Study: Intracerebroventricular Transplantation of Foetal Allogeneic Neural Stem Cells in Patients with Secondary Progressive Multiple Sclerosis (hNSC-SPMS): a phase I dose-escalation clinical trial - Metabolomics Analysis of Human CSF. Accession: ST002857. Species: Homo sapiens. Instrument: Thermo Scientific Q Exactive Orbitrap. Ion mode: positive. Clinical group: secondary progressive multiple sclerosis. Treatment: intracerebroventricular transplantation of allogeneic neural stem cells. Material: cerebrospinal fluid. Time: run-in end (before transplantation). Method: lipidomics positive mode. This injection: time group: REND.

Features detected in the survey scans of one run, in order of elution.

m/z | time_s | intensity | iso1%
593.0676 | 130 | 1.1e5 | -
343.0501 | 130 | 1.1e5 | -
327.1473 | 130 | 1.1e5 | -
619.1405 | 130 | 1.0e5 | -
148.0651 | 130 | 9.1e4 | -
283.0393 | 130 | 8.7e4 | -
354.3354 | 130 | 7.4e4 | -
248.9875 | 130 | 5.1e4 | -
610.2387 | 131 | 1.7e5 | -
267.9977 | 131 | 1.6e5 | -
563.1652 | 131 | 1.5e5 | -
594.0680 | 131 | 1.2e5 | -
653.0903 | 131 | 9.3e4 | -
420.3313 | 131 | 8.2e4 | -
221.0843 | 131 | 7.5e4 | -
358.0503 | 131 | 6.0e4 | -
210.0840 | 131 | 5.3e4 | -
655.1940 | 132 | 2.8e5 | 61
475.0027 | 132 | 2.4e5 | -
563.0752 | 132 | 1.8e5 | -
585.1512 | 132 | 1.7e5 | -
651.1009 | 132 | 1.4e5 | -
441.2251 | 132 | 7.7e4 | -
270.0685 | 132 | 5.9e4 | -
572.1490 | 133 | 1.5e5 | -
685.1864 | 134 | 2.4e5 | -
731.2448 | 134 | 2.3e5 | -
644.1878 | 134 | 1.4e5 | -
238.0779 | 136 | 2.4e5 | -
239.0760 | 137 | 1.8e5 | -
181.0710 | 137 | 1.7e5 | -
498.1675 | 137 | 1.7e5 | -
545.0799 | 137 | 1.4e5 | -
526.0950 | 137 | 1.3e5 | -
509.1905 | 137 | 8.7e4 | -
709.1461 | 138 | 1.4e5 | 69
947.2355 | 139 | 2.7e5 | 85
432.0682 | 139 | 2.6e5 | -
382.0437 | 139 | 2.3e5 | -
344.9763 | 139 | 2.3e5 | -
